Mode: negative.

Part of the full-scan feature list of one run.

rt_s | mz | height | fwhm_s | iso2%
72 | 482.886 | 1.0e1 | 4 | -
72 | 346.037 | 2.7e1 | 3 | -
72 | 143.046 | 2.2e1 | 7 | -
72 | 286.821 | 1.4e1 | 5 | -
72 | 116.012 | 1.1e1 | 5 | -
73 | 602.026 | 5.0e1 | 6 | -
73 | 307.085 | 5.0e1 | 8 | -
73 | 210.093 | 1.9e1 | 3 | -
73 | 799.993 | 1.3e1 | 4 | -
73 | 654.953 | 1.2e1 | 3 | -
73 | 137.010 | 4.1e1 | 8 | -
73 | 325.910 | 2.8e1 | 3 | -
73 | 308.080 | 2.8e1 | 11 | -
74 | 323.895 | 3.2e1 | 6 | -
74 | 403.971 | 3.0e1 | 5 | -
74 | 176.029 | 2.1e1 | 5 | -
74 | 326.919 | 2.0e1 | 6 | -
74 | 667.071 | 1.2e1 | 6 | -
74 | 341.925 | 8.1e0 | 4 | -
74 | 142.999 | 5.1e1 | 5 | -
74 | 603.016 | 3.0e1 | 3 | -
74 | 666.077 | 1.7e1 | 5 | -
74 | 617.966 | 1.5e1 | 5 | -
74 | 644.172 | 1.2e1 | 3 | -
75 | 137.014 | 4.1e1 | 8 | -
75 | 442.001 | 1.9e1 | 3 | -
75 | 361.009 | 3.1e1 | 5 | -
75 | 566.048 | 2.8e1 | 8 | -
75 | 324.909 | 1.7e1 | 3 | -
75 | 103.922 | 1.0e1 | 4 | -
76 | 143.052 | 2.3e1 | 3 | -
77 | 452.038 | 3.0e1 | 4 | -
77 | 116.930 | 1.4e1 | 15 | -
78 | 152.897 | 2.4e1 | 13 | -
78 | 558.017 | 1.6e1 | 3 | -
78 | 781.223 | 6.9e1 | 3 | -
78 | 163.063 | 2.6e1 | 3 | -
78 | 554.935 | 1.8e1 | 4 | -
78 | 479.977 | 1.6e1 | 6 | -
78 | 540.910 | 1.2e1 | 4 | -
78 | 952.970 | 8.1e0 | 6 | -
79 | 297.125 | 3.3e1 | 4 | -
79 | 357.091 | 2.0e1 | 4 | -
79 | 643.174 | 5.7e1 | 6 | -
79 | 773.043 | 3.0e1 | 2 | -
79 | 179.049 | 2.1e1 | 12 | -
79 | 386.016 | 1.3e1 | 4 | -
79 | 508.894 | 6.1e0 | 4 | -
80 | 493.952 | 2.5e1 | 13 | -
80 | 488.975 | 2.4e1 | 5 | -
80 | 769.046 | 2.1e1 | 6 | -
80 | 1214.007 | 1.0e1 | 7 | -
80 | 632.996 | 9.1e0 | 4 | -
81 | 247.849 | 2.9e1 | 12 | -
81 | 764.059 | 1.9e1 | 4 | -
81 | 899.955 | 1.4e1 | 5 | -
81 | 227.026 | 1.2e1 | 4 | -
81 | 436.045 | 1.9e1 | 3 | -
81 | 151.894 | 1.7e1 | 7 | -
81 | 168.897 | 1.1e1 | 9 | -
81 | 239.913 | 8.2e0 | 3 | -
82 | 467.991 | 4.4e1 | 4 | -
82 | 466.058 | 4.2e1 | 5 | -
82 | 152.901 | 2.7e1 | 7 | -
82 | 636.896 | 1.9e1 | 8 | -
82 | 146.032 | 1.6e1 | 3 | -
82 | 195.914 | 1.2e1 | 3 | -
82 | 488.985 | 2.5e1 | 5 | -
82 | 161.987 | 1.9e1 | 4 | -
82 | 883.968 | 1.8e1 | 5 | -
82 | 440.953 | 1.7e1 | 5 | -
83 | 788.033 | 5.9e1 | 5 | -
83 | 829.996 | 5.4e1 | 8 | -
83 | 831.993 | 2.0e1 | 3 | -
83 | 772.038 | 1.9e1 | 3 | -
83 | 286.806 | 1.3e1 | 8 | -
83 | 430.018 | 1.2e1 | 5 | -
83 | 259.015 | 5.4e1 | 5 | -
83 | 747.063 | 3.0e1 | 4 | -
83 | 195.037 | 1.8e1 | 5 | -
84 | 800.005 | 4.6e1 | 5 | -
84 | 803.024 | 2.0e1 | 11 | -
84 | 167.024 | 1.9e1 | 5 | -
84 | 818.040 | 5.6e1 | 9 | -
84 | 757.017 | 3.5e1 | 8 | -
84 | 346.039 | 2.2e1 | 2 | -
84 | 183.019 | 1.8e1 | 8 | -
84 | 915.963 | 1.1e1 | 6 | -
85 | 1024.148 | 3.4e1 | 10 | -
85 | 718.042 | 5.2e1 | 6 | -
85 | 1109.087 | 1.2e1 | 3 | -
85 | 362.988 | 1.0e1 | 4 | -
85 | 1131.064 | 8.5e0 | 3 | -
86 | 734.077 | 6.6e1 | 6 | -
86 | 1026.150 | 3.0e1 | 6 | -
86 | 801.993 | 2.7e1 | 5 | -
86 | 704.049 | 5.4e1 | 6 | -
86 | 802.010 | 3.1e1 | 4 | -
86 | 1027.136 | 2.6e1 | 5 | -
86 | 494.932 | 2.1e1 | 7 | -
86 | 487.966 | 1.5e1 | 4 | -
86 | 135.061 | 1.2e1 | 5 | -
86 | 310.047 | 1.2e1 | 5 | -
87 | 753.032 | 3.2e1 | 3 | -
87 | 706.055 | 2.2e1 | 6 | -
87 | 387.540 | 1.7e1 | 4 | -
87 | 825.996 | 1.4e1 | 7 | -
87 | 1122.104 | 1.1e1 | 5 | -
87 | 1079.064 | 1.0e1 | 5 | -
87 | 338.069 | 6.2e1 | 6 | -
87 | 404.051 | 5.0e1 | 6 | -
87 | 362.002 | 4.3e1 | 3 | -
87 | 160.009 | 4.3e1 | 9 | -
87 | 1025.107 | 4.1e1 | 5 | -
87 | 273.095 | 3.9e1 | 7 | -
87 | 320.057 | 1.2e1 | 3 | -
88 | 565.053 | 5.8e1 | 14 | -
88 | 637.123 | 5.4e1 | 6 | -
88 | 354.063 | 4.6e1 | 7 | -
88 | 554.930 | 3.4e1 | 5 | -
88 | 721.026 | 2.6e1 | 5 | -
88 | 1028.126 | 1.9e1 | 6 | -
88 | 793.084 | 1.7e1 | 4 | -
88 | 393.045 | 1.6e1 | 3 | -
88 | 763.062 | 1.4e1 | 3 | -
88 | 635.132 | 9.1e0 | 7 | -
88 | 749.046 | 6.9e1 | 6 | -
88 | 665.109 | 6.1e1 | 6 | -
88 | 705.036 | 5.6e1 | 4 | -
88 | 330.038 | 4.2e1 | 6 | -
88 | 346.032 | 2.9e1 | 4 | -
88 | 525.964 | 2.5e1 | 4 | -
88 | 1160.078 | 2.1e1 | 3 | -
88 | 255.091 | 1.9e1 | 3 | -
88 | 386.026 | 1.7e1 | 7 | -
88 | 727.055 | 1.3e1 | 4 | -
89 | 717.097 | 5.6e1 | 5 | -
89 | 719.064 | 5.5e1 | 6 | -
89 | 179.050 | 5.5e1 | 7 | -
89 | 765.057 | 3.8e1 | 4 | -
89 | 1089.142 | 2.5e1 | 3 | -
89 | 146.039 | 2.3e1 | 6 | -
89 | 831.015 | 1.9e1 | 3 | -
89 | 664.081 | 1.8e1 | 6 | -
89 | 1028.108 | 1.7e1 | 5 | -
89 | 1093.074 | 1.7e1 | 3 | -
89 | 228.102 | 1.5e1 | 4 | -
89 | 969.179 | 5.7e1 | 5 | -
89 | 771.034 | 4.6e1 | 13 | -
89 | 819.018 | 4.4e1 | 10 | -
89 | 1058.144 | 2.9e1 | 5 | -
89 | 1192.035 | 1.7e1 | 9 | -
89 | 226.882 | 1.5e1 | 4 | -
90 | 846.010 | 4.7e1 | 8 | -
90 | 1088.159 | 2.7e1 | 5 | -
90 | 388.245 | 2.7e1 | 7 | -
90 | 689.072 | 2.3e1 | 4 | -
90 | 1125.085 | 1.0e1 | 5 | -
90 | 751.043 | 4.3e1 | 5 | -
90 | 210.014 | 1.7e1 | 8 | -
91 | 818.022 | 6.7e1 | 9 | -
91 | 750.038 | 5.4e1 | 4 | -
91 | 779.078 | 2.6e1 | 6 | -
91 | 459.973 | 2.0e1 | 3 | -
91 | 137.011 | 3.9e1 | 19 | -
91 | 1052.134 | 3.9e1 | 6 | -
91 | 1222.063 | 2.7e1 | 8 | -
91 | 1138.090 | 2.0e1 | 4 | -
92 | 486.960 | 6.5e1 | 7 | -
92 | 778.087 | 3.0e1 | 10 | -
92 | 1021.137 | 2.9e1 | 5 | -
92 | 387.423 | 1.6e1 | 7 | -
92 | 128.936 | 8.1e0 | 7 | -
92 | 332.015 | 6.1e1 | 15 | -
92 | 833.006 | 2.2e1 | 6 | -
92 | 1090.142 | 1.2e1 | 3 | -
93 | 541.050 | 6.0e1 | 3 | -
93 | 565.046 | 5.1e1 | 6 | -
93 | 390.449 | 2.3e1 | 7 | -
93 | 867.961 | 1.8e1 | 4 | -
93 | 1244.047 | 1.0e1 | 4 | -
93 | 540.912 | 1.7e1 | 5 | -
93 | 1212.009 | 1.5e1 | 5 | -
93 | 207.915 | 1.2e1 | 4 | -
93 | 116.929 | 1.2e1 | 4 | -
94 | 111.010 | 3.6e1 | 8 | -
94 | 1191.048 | 1.9e1 | 6 | -
94 | 184.872 | 1.0e1 | 8 | -
94 | 870.942 | 9.1e0 | 3 | -
94 | 561.922 | 8.9e0 | 5 | -
94 | 758.006 | 8.1e0 | 2 | -
95 | 799.070 | 6.7e1 | 7 | -
95 | 345.917 | 6.4e1 | 8 | -
95 | 274.992 | 5.4e1 | 6 | -
95 | 438.032 | 3.9e1 | 4 | -
95 | 196.891 | 1.5e1 | 4 | -
95 | 894.987 | 8.1e0 | 3 | -
96 | 162.901 | 1.2e1 | 5 | -
96 | 183.019 | 1.3e1 | 5 | -
96 | 493.964 | 1.0e1 | 3 | -
